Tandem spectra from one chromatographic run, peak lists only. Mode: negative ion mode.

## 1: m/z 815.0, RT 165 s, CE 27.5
LARGE [above 50% of base peak]	400.1 414.1
MEDIUM [10-50%]	338.1 355.2 383.2
SMALL [below 10%]	795.5 798.1 294.1 282.2

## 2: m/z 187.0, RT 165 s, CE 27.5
LARGE [above 50% of base peak]	187.0
MEDIUM [10-50%]	106.9 79.9 80.9
SMALL [below 10%]	108.0 125.1 143.1 169.1

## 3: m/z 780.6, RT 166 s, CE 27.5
LARGE [above 50% of base peak]	482.3 765.5
MEDIUM [10-50%]	674.6 771.4 756.6 762.6 483.4 772.1 766.5 757.4 763.5 665.6
SMALL [below 10%]	400.2 721.5 722.3 666.6 707.9 682.3 764.2 761.6 378.2 484.4 683.8 749.6 659.4 734.0 441.2 668.9 609.8 529.7 367.3 650.6

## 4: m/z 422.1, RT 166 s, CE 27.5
LARGE [above 50% of base peak]	405.1
SMALL [below 10%]	406.1 378.1 287.1

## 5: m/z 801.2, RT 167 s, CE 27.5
LARGE [above 50% of base peak]	400.2
SMALL [below 10%]	383.1 784.2

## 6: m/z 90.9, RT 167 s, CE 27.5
LARGE [above 50% of base peak]	91.0
SMALL [below 10%]	70.9 58.9 89.0

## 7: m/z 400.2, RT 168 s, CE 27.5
LARGE [above 50% of base peak]	192.0 383.1
MEDIUM [10-50%]	207.1 190.0
SMALL [below 10%]	146.1

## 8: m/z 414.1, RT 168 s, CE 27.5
LARGE [above 50% of base peak]	355.1
MEDIUM [10-50%]	338.1 397.1
SMALL [below 10%]	396.1 356.1 369.2 341.2 337.4 339.1 282.1 353.1 370.2 190.1 394.8

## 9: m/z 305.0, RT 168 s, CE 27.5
LARGE [above 50% of base peak]	261.0
MEDIUM [10-50%]	262.1 217.9
SMALL [below 10%]	180.1 165.0 286.9 288.0

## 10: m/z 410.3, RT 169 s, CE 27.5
LARGE [above 50% of base peak]	392.1 281.2
MEDIUM [10-50%]	263.1 128.0 393.2 219.1 282.2
SMALL [below 10%]	366.2 348.2 264.2 367.3 400.6 365.5

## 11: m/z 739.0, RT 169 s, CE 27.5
LARGE [above 50% of base peak]	708.2 721.1
MEDIUM [10-50%]	730.0 699.1 709.0 721.9
SMALL [below 10%]	710.3 515.3 646.0 717.0 699.9 711.4 637.0 666.4 514.2 717.7 646.8 665.6 615.0 643.8 674.4

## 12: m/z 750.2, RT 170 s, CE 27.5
LARGE [above 50% of base peak]	728.1 719.1
MEDIUM [10-50%]	741.1 719.9 731.5 732.4 710.2 728.9
SMALL [below 10%]	635.5 657.3 688.3 634.8 666.3 742.0 626.5 663.7 711.0 711.6 667.5 563.4 689.3 685.4

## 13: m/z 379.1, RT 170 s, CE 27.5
LARGE [above 50% of base peak]	217.0
SMALL [below 10%]	218.1 335.2 361.1 334.1

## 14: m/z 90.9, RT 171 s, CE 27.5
LARGE [above 50% of base peak]	90.9
SMALL [below 10%]	71.0 59.0 89.0 61.0

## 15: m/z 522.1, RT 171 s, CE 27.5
LARGE [above 50% of base peak]	342.1
MEDIUM [10-50%]	220.1
SMALL [below 10%]	324.0 504.0 503.0 282.0 507.0

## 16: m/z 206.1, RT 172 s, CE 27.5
LARGE [above 50% of base peak]	161.9

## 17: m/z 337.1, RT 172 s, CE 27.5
LARGE [above 50% of base peak]	257.2
MEDIUM [10-50%]	256.1 258.2 96.9 319.2
SMALL [below 10%]	318.3 293.3 292.5 294.2 328.6 327.7 320.1 310.0

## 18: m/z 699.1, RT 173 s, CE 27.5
LARGE [above 50% of base peak]	383.1 340.9
MEDIUM [10-50%]	442.9 280.9 262.9 680.1
SMALL [below 10%]	255.1 221.1 681.2 626.9 618.9 323.2 654.3 280.2 666.9 653.6 539.3 598.5 665.9 676.3 305.2 503.0 670.2 655.2 668.4 557.1 497.9 551.3 277.0 516.4 261.4 611.2 642.0 256.4 569.3

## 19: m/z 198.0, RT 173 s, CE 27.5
LARGE [above 50% of base peak]	180.9
SMALL [below 10%]	164.9 182.1

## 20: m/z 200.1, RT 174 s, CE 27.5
LARGE [above 50% of base peak]	183.0
MEDIUM [10-50%]	182.0

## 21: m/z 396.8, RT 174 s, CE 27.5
LARGE [above 50% of base peak]	198.1
SMALL [below 10%]	181.0

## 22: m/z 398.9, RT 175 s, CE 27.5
LARGE [above 50% of base peak]	197.9 199.0
MEDIUM [10-50%]	200.1

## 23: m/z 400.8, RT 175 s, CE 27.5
LARGE [above 50% of base peak]	200.0 199.0 198.0 200.9
SMALL [below 10%]	383.2 192.0 382.3 207.0 272.3

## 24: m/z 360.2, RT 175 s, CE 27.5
LARGE [above 50% of base peak]	269.9
MEDIUM [10-50%]	312.0 198.1
SMALL [below 10%]	300.0 342.0

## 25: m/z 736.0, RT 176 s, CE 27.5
LARGE [above 50% of base peak]	255.1 537.1
MEDIUM [10-50%]	536.5 281.0 221.1
SMALL [below 10%]	280.2 535.0 283.1 257.1 241.1

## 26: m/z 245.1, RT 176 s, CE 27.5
LARGE [above 50% of base peak]	201.1

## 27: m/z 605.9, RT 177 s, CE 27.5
LARGE [above 50% of base peak]	360.0
MEDIUM [10-50%]	270.1 198.0
SMALL [below 10%]	312.1

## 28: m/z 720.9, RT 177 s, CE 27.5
LARGE [above 50% of base peak]	360.1
MEDIUM [10-50%]	269.9 312.1

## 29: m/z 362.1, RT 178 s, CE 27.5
LARGE [above 50% of base peak]	272.0
MEDIUM [10-50%]	271.1 314.2 313.0 200.1 270.1
SMALL [below 10%]	302.0 344.0 198.1 199.0 326.1 312.2 301.0 343.1 325.1

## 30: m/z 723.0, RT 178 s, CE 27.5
LARGE [above 50% of base peak]	360.0
MEDIUM [10-50%]	361.0 270.0 362.0
SMALL [below 10%]	312.1 271.0 709.7 313.1 710.4 294.1 314.1

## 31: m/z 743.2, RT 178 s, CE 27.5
LARGE [above 50% of base peak]	653.0
MEDIUM [10-50%]	581.0 563.1
SMALL [below 10%]	654.0 270.0 491.1 360.0 582.2 292.1 419.0

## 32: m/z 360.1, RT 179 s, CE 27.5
LARGE [above 50% of base peak]	270.0
MEDIUM [10-50%]	312.0 198.0
SMALL [below 10%]	341.9 324.1 300.0 282.0

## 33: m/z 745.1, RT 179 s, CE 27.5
LARGE [above 50% of base peak]	655.2
MEDIUM [10-50%]	654.1 583.2 565.2 582.2
SMALL [below 10%]	653.2 564.1 486.0 270.0 493.1 384.2 360.1 362.0 700.7 545.5 633.8

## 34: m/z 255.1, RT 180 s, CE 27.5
LARGE [above 50% of base peak]	240.1
MEDIUM [10-50%]	212.0 241.1 255.1
SMALL [below 10%]	211.2 213.1

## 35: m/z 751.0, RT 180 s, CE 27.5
LARGE [above 50% of base peak]	375.1
MEDIUM [10-50%]	255.0
SMALL [below 10%]	631.0

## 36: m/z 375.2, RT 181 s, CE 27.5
LARGE [above 50% of base peak]	255.0
SMALL [below 10%]	256.1 241.1

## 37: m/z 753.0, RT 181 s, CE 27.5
LARGE [above 50% of base peak]	376.2 375.1
MEDIUM [10-50%]	255.1 256.2
SMALL [below 10%]	241.1 632.1

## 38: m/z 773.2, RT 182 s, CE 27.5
LARGE [above 50% of base peak]	653.1
MEDIUM [10-50%]	397.0 533.2
SMALL [below 10%]	457.1 535.3 655.2 713.0

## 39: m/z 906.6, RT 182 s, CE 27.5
LARGE [above 50% of base peak]	875.0 529.2 861.2 865.5 856.3 809.8 797.3
MEDIUM [10-50%]	888.8 888.1 885.9 786.7 840.0 891.5 858.3 862.5 884.9 528.2 863.2 716.9 777.3 785.1 876.5 807.2 794.4 531.2 770.5 678.2 815.5 693.5 685.6 532.5 717.7 549.3 808.6 706.2 811.3

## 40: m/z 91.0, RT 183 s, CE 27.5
LARGE [above 50% of base peak]	91.0
SMALL [below 10%]	71.0 89.0 59.0

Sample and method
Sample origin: Rattus norvegicus
MS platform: Thermo Q Exactive Orbitrap
Study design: Study of cerebral metabolite pools in rat brain after acute cocaine injection and after withdrawal following repeated cocaine, compared with controls.
Material: brain tissue
Method: negative mode, reversed phase C18-PFP
Run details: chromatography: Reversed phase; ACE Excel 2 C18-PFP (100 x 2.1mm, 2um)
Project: Cocaine administration and withdrawal
Accession: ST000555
